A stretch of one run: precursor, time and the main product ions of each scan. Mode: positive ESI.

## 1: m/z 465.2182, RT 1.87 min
59.0631/141  117.0646/18  119.0856/106  131.0868/45  145.0996/14  149.0544/10  165.0498/22  167.0593/58  197.0745/102  208.1181/28  209.1370/51  220.1237/273  222.1404/17  223.1504/81  225.0635/25  225.0765/21  235.1487/999  236.1577/11  237.1626/240  263.0912/41  281.0961/46  281.1129/74  299.1180/47  299.1350/24  301.1438/29  313.1363/150  325.2129/15  325.2727/20  331.1465/448  403.2792/23  404.9830/17  465.2163/416

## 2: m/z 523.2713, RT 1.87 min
59.0621/153  104.1080/13  184.0734/75  185.0758/25  258.1127/5  465.3925/8  505.3487/43  505.3703/6  521.6945/7  523.2693/999

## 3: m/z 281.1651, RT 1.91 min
65.0404/20  84.0797/14  93.0319/12  95.0420/19  121.0279/44  122.0326/28  123.0329/34  149.0229/570  150.0264/686  151.0279/999  205.0838/21  206.0877/72  207.0927/164  236.9458/10  239.1514/28  263.2440/13  281.1647/347

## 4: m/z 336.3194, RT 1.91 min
55.0577/11  67.0558/16  69.0720/15  81.0709/23  83.0875/17  85.1029/11  89.0595/135  93.0705/12  95.0860/36  97.0653/11  114.0916/11  119.0866/17  121.1006/18  123.1163/15  125.0962/13  128.1077/13  133.0847/64  135.1186/22  137.1301/13  139.1094/11  147.1167/13  149.1284/13  151.0959/632  161.1326/19  175.1444/11  212.2029/11  219.2095/24  221.2250/11  226.2188/11  254.2469/11  263.2334/15  277.2853/17  301.2896/113  318.2889/13  319.2852/787  336.3222/999

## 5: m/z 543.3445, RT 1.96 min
59.0612/84  101.1051/12  284.2696/10  483.1295/19  483.2009/19  483.2754/19  526.2944/7  543.3420/999

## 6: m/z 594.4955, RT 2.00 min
73.0665/80  119.0840/55  145.1241/243  184.0727/700  217.1734/43  217.1875/64  289.2343/61  316.3066/51  316.3242/26  316.3405/39  333.2765/26  433.3402/30  497.1046/48  532.3466/33  577.4504/43  577.4858/156  594.4988/999

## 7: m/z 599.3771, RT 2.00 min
69.0435/6  104.1076/17  111.0890/33  119.0844/12  163.1113/127  217.1582/32  219.1734/286  290.1152/9  308.1224/26  346.1765/44  364.1892/218  374.2969/14  470.2307/581  508.2720/25  512.3635/16  526.2737/69  526.2969/308  531.2676/144  537.3129/8  564.3566/17  581.5201/114  582.2828/26  582.3577/9  582.3849/9  599.3812/999

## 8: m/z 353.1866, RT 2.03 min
55.0573/16  57.0743/14  69.0740/26  81.0696/36  83.0489/66  95.0849/42  96.0893/12  109.1049/24  121.1023/15  123.1161/15  124.1140/12  135.1192/32  147.0820/26  147.1179/30  159.0198/36  161.1263/18  162.1286/18  179.1703/16  184.1767/20  211.0507/17  232.9225/28  238.1850/16  252.2077/13  254.2509/13  277.2874/16  280.2437/14  297.1286/19  300.2713/21  301.2867/47  308.3012/13  317.2849/13  318.2850/38  319.2985/110  335.2929/40  336.3113/715  353.1854/999

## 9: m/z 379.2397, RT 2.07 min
57.0723/15  59.0620/19  101.1073/34  101.1172/15  105.0331/20  127.0890/11  145.1084/47  154.9290/12  177.0676/13  182.0930/26  204.0756/156  214.9476/47  214.9632/14  232.0761/860  249.2910/15  250.0840/999  256.9695/55  258.9429/16  287.2352/33  296.1604/33  319.1964/333  319.2193/22  362.2065/178  362.2276/19

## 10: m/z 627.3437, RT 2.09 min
59.0631/15  97.0765/245  139.1296/23  301.1384/40  531.2676/80  553.2153/36  610.2888/153  627.3394/999

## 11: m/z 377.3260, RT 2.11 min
57.0713/36  59.0620/10  71.0886/23  83.0525/40  89.0595/126  98.9758/59  99.0932/71  107.0723/18  117.0127/22  133.0861/138  141.0701/24  147.0183/139  151.1004/42  165.0322/26  175.0032/27  175.0177/54  177.1145/81  195.1228/791  214.9548/30  215.1368/70  217.0420/30  217.0608/95  223.0565/122  231.0766/10  241.0657/42  251.0514/54  256.9649/865  261.0383/49  261.0498/11  274.9780/79  317.0057/73  319.1956/97  321.0298/543  359.2250/26  377.3206/999

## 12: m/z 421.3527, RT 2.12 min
89.0621/156  106.0749/61  109.1038/61  121.1007/65  129.0674/100  133.0870/432  143.1523/141  146.0994/71  149.0928/90  160.1211/75  169.0948/96  176.1075/78  177.1057/274  182.1055/60  188.1643/61  198.1371/83  225.1674/66  239.1464/785  252.1854/93  256.1637/94  256.9758/106  256.9980/165  294.2272/227  311.2408/130  312.2376/130  320.1928/118  326.0531/159  338.9726/135  338.9804/81  386.2854/116  386.3631/58  403.2799/133  403.3338/133  404.2546/118  404.2924/370  421.3510/999

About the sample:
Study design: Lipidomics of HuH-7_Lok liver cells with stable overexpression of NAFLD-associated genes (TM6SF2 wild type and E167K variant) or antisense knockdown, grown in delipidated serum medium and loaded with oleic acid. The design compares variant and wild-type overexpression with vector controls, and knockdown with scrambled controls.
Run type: pooled QC
Method: positive mode QTOF
Study: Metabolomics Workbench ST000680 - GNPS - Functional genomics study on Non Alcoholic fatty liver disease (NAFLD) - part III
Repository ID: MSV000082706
